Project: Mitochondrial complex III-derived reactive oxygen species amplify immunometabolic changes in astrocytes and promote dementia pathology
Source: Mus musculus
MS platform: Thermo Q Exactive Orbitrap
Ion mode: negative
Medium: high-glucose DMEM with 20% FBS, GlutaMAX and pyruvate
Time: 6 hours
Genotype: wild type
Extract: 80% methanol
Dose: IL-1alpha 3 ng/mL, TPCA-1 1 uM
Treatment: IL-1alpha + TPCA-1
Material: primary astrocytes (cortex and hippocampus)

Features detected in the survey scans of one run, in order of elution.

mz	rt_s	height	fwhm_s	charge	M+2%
498.108	614	9.6e4	14	-	-
115.015	614	9.6e4	13	-	-
86.025	614	9.3e4	15	-	-
555.153	614	9.2e4	17	-	-
157.014	614	8.8e4	19	-	-
117.929	614	7.9e4	13	-	-
96.009	614	7.1e4	15	-	-
156.998	614	6.6e4	17	-	-
132.066	614	5.9e4	9	-	-
420.118	615	2.5e5	9	-	-
278.981	615	2.2e5	20	-	-
309.061	615	2.0e5	8	-	-
211.001	615	2.0e5	9	-	-
347.084	615	1.9e5	9	-	-
298.022	615	1.5e5	5	-	-
182.032	615	1.1e5	11	-	-
272.018	615	1.1e5	8	-	-
94.980	615	1.0e5	11	-	-
403.555	615	9.8e4	7	-	-
394.070	615	7.6e4	5	-	-
370.065	615	6.4e4	5	-	-
126.056	615	6.3e4	8	-	-
202.072	615	5.8e4	21	-	-
139.017	615	5.6e4	8	-	-
244.025	615	4.9e4	6	-	-
139.999	615	4.3e4	9	-	-
128.037	615	4.2e4	5	-	-
227.971	617	2.2e5	7	-	-
166.013	617	1.8e5	13	-	-
281.977	617	1.4e5	6	-	-
270.003	617	9.1e4	19	-	-
345.072	617	6.9e4	7	-	-
241.009	617	6.3e4	5	-	-
123.902	617	5.9e4	17	-	-
168.030	617	4.1e4	11	-	-
206.010	618	3.1e5	5	-	-
301.058	618	2.4e5	5	-	-
79.957	618	2.0e5	5	-	-
139.003	618	1.8e5	52	-	-
194.906	618	1.4e5	8	-	-
140.035	618	1.3e5	13	-	-
159.066	618	1.3e5	20	-	-
299.022	618	1.1e5	5	-	-
374.093	618	7.6e4	5	-	-
332.027	618	7.0e4	7	-	-
205.989	618	7.0e4	6	-	-
236.992	618	6.5e4	10	-	-
370.078	618	6.0e4	6	-	-
199.170	618	5.8e4	11	-	-
238.093	618	5.5e4	13	-	-
445.082	618	5.5e4	9	-	-
166.051	618	4.2e4	11	-	-
552.160	618	4.0e4	7	-	-
134.036	618	3.7e4	8	-	-
436.112	619	3.2e5	7	-	-
165.971	619	2.4e5	8	-	-
221.024	619	1.1e5	19	-	-
156.001	619	9.8e4	17	-	-
203.029	619	9.0e4	13	-	-
187.097	619	6.0e4	15	-	-
163.025	619	5.8e4	14	-	-
406.901	619	5.1e4	5	-	-
151.051	619	4.9e4	11	-	-
303.057	619	4.5e4	5	-	-
219.050	619	4.4e4	8	-	-
122.034	619	3.8e4	10	-	-
148.044	619	3.7e4	7	-	-
503.166	620	3.0e5	6	-	-
243.966	620	1.9e5	5	-	-
401.065	620	9.0e4	5	-	-
365.135	620	7.7e4	11	-	-
353.089	620	6.7e4	10	-	-
554.157	620	4.6e4	11	-	-
131.071	620	3.9e4	15	-	-
413.134	621	4.2e5	5	-	-
279.076	621	3.3e5	7	-	-
273.000	621	2.5e5	7	-	-
418.000	621	1.8e5	6	-	-
297.972	621	1.7e5	6	-	-
286.977	621	1.7e5	8	-	-
328.962	621	1.1e5	6	-	-
136.991	621	8.8e4	7	-	-
286.060	621	8.0e4	4	-	-
396.017	621	6.7e4	8	-	-
479.116	621	6.2e4	5	-	-
172.061	621	3.4e4	12	-	-
414.127	623	3.8e5	5	-	-
361.007	623	3.7e5	6	-	-
521.033	623	3.1e5	13	-	-
211.931	623	3.0e5	4	-	-
165.019	623	2.9e5	5	-	-
190.039	623	2.5e5	6	-	-
154.869	623	2.2e5	4	-	-
115.003	623	1.8e5	9	-	-
217.015	623	1.6e5	5	-	-
293.010	623	1.6e5	9	-	-
288.067	623	1.3e5	11	-	-
192.051	623	1.3e5	5	-	-
197.940	623	1.3e5	5	-	-
116.972	623	1.1e5	9	-	-
397.006	623	9.9e4	5	-	-
306.968	623	8.8e4	7	-	-
139.006	623	4.0e4	8	-	-
364.118	624	4.3e5	9	-	-
286.070	624	3.9e5	12	-	-
201.935	624	3.4e5	6	-	-
217.021	624	3.1e5	6	-	-
282.033	624	2.2e5	7	-	-
316.080	624	1.8e5	6	-	-
205.052	624	1.5e5	6	-	-
347.102	624	1.4e5	7	-	-
236.077	624	1.2e5	9	-	-
124.026	624	9.3e4	6	-	-
217.930	625	3.4e5	15	-	-
219.927	625	2.9e5	14	-	-
124.044	625	2.9e5	14	-	-
227.103	625	1.3e5	12	-	-
303.979	625	1.2e5	14	-	-
197.973	626	3.2e5	20	-	-
199.019	626	2.5e5	18	-	-
301.982	626	1.9e5	10	-	-
156.931	626	1.8e5	19	-	-
258.975	626	1.6e5	22	-	-
248.979	626	1.5e5	19	-	-
106.923	626	1.4e5	12	-	-
354.985	626	1.4e5	5	-	-
250.976	626	1.4e5	5	-	-
694.664	626	1.3e5	13	-	-
124.018	626	1.2e5	5	-	-
327.485	626	9.7e4	5	-	-
157.908	626	9.6e4	5	-	-
128.010	627	3.8e5	13	-	-
382.074	627	1.8e5	9	-	-
199.970	627	1.2e5	8	-	-
213.017	627	5.9e4	7	-	-
499.051	628	4.0e5	7	-	-
132.868	628	2.8e5	27	-	-
125.946	628	2.4e5	18	-	-
84.045	628	2.1e5	13	-	-
159.984	628	1.8e5	9	-	-
356.982	628	1.8e5	16	-	-
272.007	628	1.7e5	13	-	-
160.842	628	1.7e5	33	-	-
134.865	628	1.6e5	16	-	-
236.114	628	1.4e5	5	-	-
331.479	628	1.3e5	12	-	-
106.981	628	6.1e4	8	-	-
270.076	630	4.3e5	9	-	-
98.025	630	4.2e5	19	-	-
74.940	630	3.6e5	19	-	-
239.985	630	3.2e5	15	-	-
188.104	630	1.9e5	8	-	-
152.872	630	1.6e5	11	-	-
203.008	630	1.6e5	15	-	-
168.832	630	1.5e5	9	-	-
289.116	630	9.0e4	14	-	-
836.004	630	6.6e4	14	-	-
749.078	630	5.3e4	7	-	-
127.943	630	5.3e4	18	-	-
89.969	631	4.3e5	19	-	-
326.064	631	4.0e5	14	-	-
128.048	631	2.3e5	12	-	-
328.061	631	2.0e5	12	-	-
292.058	631	2.0e5	11	-	-
838.002	631	1.9e5	13	-	-
534.552	631	1.5e5	8	-	-
349.076	631	1.5e5	9	-	-
188.067	631	8.2e4	13	-	-
330.019	631	8.0e4	16	-	-
381.000	631	7.8e4	11	-	-
517.986	631	5.6e4	9	-	-
216.965	631	5.5e4	20	-	-
99.056	631	5.2e4	7	-	-
91.967	631	4.9e4	18	-	-
166.975	632	2.7e5	11	-	-
97.041	632	2.5e5	8	-	-
417.060	632	2.4e5	8	-	-
123.949	632	2.1e5	20	-	-
329.482	632	2.0e5	20	-	-
291.131	632	1.9e5	7	-	-
543.001	632	1.8e5	7	-	-
218.940	632	1.6e5	26	-	-
328.484	632	1.6e5	12	-	-
411.075	632	1.5e5	8	-	-
108.920	632	1.4e5	20	-	-
173.968	632	1.3e5	15	-	-
107.025	632	5.9e4	11	-	-
498.323	632	5.7e4	10	-	-
203.020	633	3.8e5	12	-	-
253.941	633	3.2e5	31	-	-
170.045	633	3.1e5	14	-	-
412.071	633	2.7e5	11	-	-
127.047	633	1.7e5	8	-	-
398.002	633	1.7e5	8	-	-
355.983	633	1.6e5	6	-	-
176.961	633	1.6e5	26	-	-
127.056	633	1.5e5	12	-	-
233.934	633	1.4e5	26	-	-
416.178	633	1.2e5	11	-	-
153.937	633	1.2e5	18	-	-
185.981	633	6.2e4	15	-	-
285.012	633	5.8e4	8	-	-
77.026	633	4.2e4	5	-	-
534.218	634	2.0e5	8	-	-
259.920	634	1.6e5	19	-	-
123.972	634	1.4e5	6	-	-
142.038	634	1.4e5	12	-	-
837.336	634	1.1e5	16	-	-
232.979	634	9.9e4	18	-	-
168.043	635	3.6e5	14	-	-
277.050	635	3.1e5	13	-	-
328.022	635	2.2e5	12	-	-
162.839	635	1.6e5	38	-	-
330.481	635	1.1e5	15	-	-
130.884	635	7.8e4	4	-	-
126.998	635	4.6e4	7	-	-
200.951	637	1.5e5	15	-	-
205.931	637	1.3e5	7	-	-
434.892	637	1.2e5	14	-	-
205.017	637	1.1e5	19	-	-
203.933	637	1.1e5	8	-	-
292.103	637	8.8e4	8	-	-
277.931	637	8.6e4	26	-	-
693.998	637	8.5e4	5	-	-
220.937	637	7.8e4	17	-	-
251.945	638	3.9e5	29	-	-
225.915	638	3.0e5	9	-	-
227.913	638	2.7e5	9	-	-
152.996	638	1.9e5	47	-	-
145.041	638	1.5e5	4	-	-
288.877	639	2.1e5	15	-	-
380.905	639	1.1e5	15	-	-
250.945	639	9.4e4	18	-	-
136.880	639	7.7e4	13	-	-
196.072	639	7.3e4	14	-	-
300.984	639	5.8e4	9	-	-
128.030	639	4.8e4	12	-	-
316.114	640	4.3e5	21	1	-
286.880	640	2.9e5	15	-	-
182.825	640	1.1e5	6	-	-
260.917	640	8.3e4	11	-	-
379.908	640	5.4e4	11	-	-
302.928	640	4.8e4	9	-	-
136.877	641	3.6e5	15	-	-
178.978	641	2.3e5	52	-	-
257.924	641	1.9e5	25	-	-
128.887	641	8.3e4	11	-	-
580.164	641	7.5e4	18	-	-
246.982	641	7.1e4	13	-	-
433.895	641	5.9e4	9	-	-
299.985	641	5.3e4	18	-	-
346.891	642	2.9e5	19	-	-
150.034	642	1.4e5	14	-	-
140.872	642	1.2e5	13	-	-
356.915	642	1.0e5	18	-	-
130.894	642	9.1e4	13	-	-
255.938	642	7.8e4	14	-	-
356.132	642	5.7e4	7	-	-
157.087	642	5.6e4	7	-	-
128.040	642	5.4e4	5	-	-
233.154	642	5.4e4	6	-	-
290.874	642	5.1e4	8	-	-
138.875	644	3.9e5	14	-	-
157.908	644	2.3e5	17	-	-
348.888	644	1.0e5	18	-	-
194.886	644	9.5e4	19	-	-
158.909	644	7.6e4	12	-	-
278.937	644	6.8e4	6	-	-
277.069	644	6.3e4	13	-	-
144.870	644	4.9e4	8	-	-
158.939	645	7.1e4	13	-	-
159.905	645	5.1e4	11	-	-
166.835	646	2.0e5	25	-	-
166.029	646	1.4e5	13	-	-
195.041	646	1.3e5	8	-	-
633.975	646	1.2e5	9	-	-
154.915	646	1.1e5	15	-	-
235.931	646	9.1e4	26	-	-
334.912	646	7.8e4	15	-	-
82.972	646	6.0e4	9	-	-
534.552	646	4.8e4	5	-	-
347.890	646	4.8e4	8	-	-
134.897	646	3.9e4	7	-	-
96.922	647	3.4e5	22	-	-
155.911	647	2.7e5	21	-	-
78.959	647	2.2e5	19	-	-
300.085	647	2.1e5	11	-	-
756.024	647	1.9e5	9	-	-
236.928	647	1.9e5	26	-	-
275.935	647	1.3e5	15	-	-
207.009	647	1.2e5	12	-	-
635.972	647	9.8e4	11	-	-
209.007	647	9.1e4	12	-	-
167.023	647	8.5e4	6	-	-
183.006	647	7.0e4	12	-	-
662.101	648	3.7e5	13	1	-
174.964	648	3.7e5	34	-	-
758.021	648	1.8e5	11	-	-
140.913	648	1.6e5	12	-	-
206.049	648	1.3e5	8	-	-
315.904	648	9.6e4	24	-	-
252.924	648	8.0e4	8	-	-
137.940	648	7.4e4	9	-	-
114.002	648	5.6e4	15	-	-
335.902	648	4.4e4	18	-	-
311.912	650	3.4e5	32	-	-
348.087	650	2.8e5	13	-	-
167.947	650	2.7e5	8	-	-
152.023	650	2.2e5	9	-	-
411.088	650	2.1e5	8	-	-
169.944	650	2.0e5	9	-	-
720.060	650	1.8e5	13	-	-
318.022	650	1.7e5	11	-	-
166.836	650	1.6e5	11	-	-
311.965	650	1.5e5	9	-	-
298.028	650	1.3e5	9	-	-
110.899	650	1.1e5	22	-	-
169.098	650	9.0e4	19	-	-
273.010	650	8.7e4	11	-	-
202.119	650	7.6e4	11	-	-
175.946	650	7.3e4	9	-	-
143.046	651	2.8e5	13	-	-
100.946	651	2.5e5	21	-	-
246.057	651	2.2e5	26	-	-
215.022	651	2.0e5	11	-	-
389.038	651	1.9e5	9	-	-
336.898	651	1.8e5	21	-	-
260.980	651	1.7e5	11	-	-
110.001	651	1.6e5	7	-	-
132.030	651	1.6e5	8	-	-
108.902	651	1.6e5	24	-	-
263.124	651	1.5e5	11	-	-
271.995	651	1.4e5	11	-	-
258.982	651	1.4e5	11	-	-
215.024	651	1.3e5	8	-	-
219.045	651	1.1e5	11	-	-
155.059	651	1.0e5	23	-	-
303.997	651	9.8e4	14	-	-
877.155	651	9.1e4	8	-	-
213.017	651	8.7e4	23	-	-
248.054	651	8.5e4	13	-	-
147.049	651	8.4e4	9	-	-
208.944	651	8.1e4	7	-	-
88.988	651	7.9e4	32	-	-
320.092	651	7.9e4	15	-	-
154.020	651	7.8e4	7	-	-
157.050	651	7.0e4	13	-	-
226.096	651	6.7e4	9	-	-
571.228	651	6.7e4	9	-	-
139.017	651	6.5e4	27	-	-
783.242	651	5.9e4	8	-	-
111.998	651	5.8e4	5	-	-
722.056	651	5.5e4	14	-	-
186.052	652	4.3e5	9	-	-
321.130	652	3.9e5	12	-	-
250.093	652	3.7e5	17	-	-
391.076	652	3.2e5	9	-	-
152.872	652	3.0e5	23	-	-
171.066	652	2.6e5	11	-	-
387.040	652	2.5e5	11	-	-
180.088	652	2.4e5	11	-	-
339.086	652	1.6e5	11	-	-
116.972	652	1.6e5	37	-	-
440.154	652	1.5e5	7	-	-
269.014	652	1.2e5	9	-	-
287.981	652	1.2e5	11	-	-
97.973	652	1.2e5	13	-	-
339.063	652	1.2e5	11	-	-
142.910	652	1.2e5	12	-	-
104.028	652	1.1e5	13	-	-
127.076	652	1.1e5	15	-	-
137.892	652	9.4e4	26	-	-
489.047	652	9.0e4	5	-	-
154.028	652	8.2e4	7	-	-
899.137	652	7.4e4	6	-	-
242.103	652	7.2e4	14	-	-
252.884	652	7.1e4	14	-	-
118.969	652	6.0e4	25	-	-
153.936	652	5.3e4	7	-	-
212.928	653	4.3e5	11	-	-
288.908	653	3.5e5	8	-	-
285.986	653	2.8e5	8	-	-
416.178	653	2.6e5	9	-	-
300.039	653	2.6e5	19	-	-
135.895	653	2.6e5	30	-	-
104.030	653	2.4e5	7	-	-
104.063	653	2.2e5	9	-	-
232.924	653	2.0e5	29	-	-
154.869	653	1.8e5	21	-	-
487.050	653	1.7e5	8	-	-
135.945	653	1.5e5	21	-	-
231.027	653	1.5e5	17	-	-
188.093	653	1.5e5	15	-	-
208.009	653	1.4e5	11	-	-
104.042	653	1.1e5	9	-	-
124.051	653	1.1e5	103	-	-
509.044	653	1.1e5	7	-	-
395.999	653	1.0e5	6	-	-
361.045	653	1.0e5	11	-	-
157.036	653	9.8e4	14	-	-
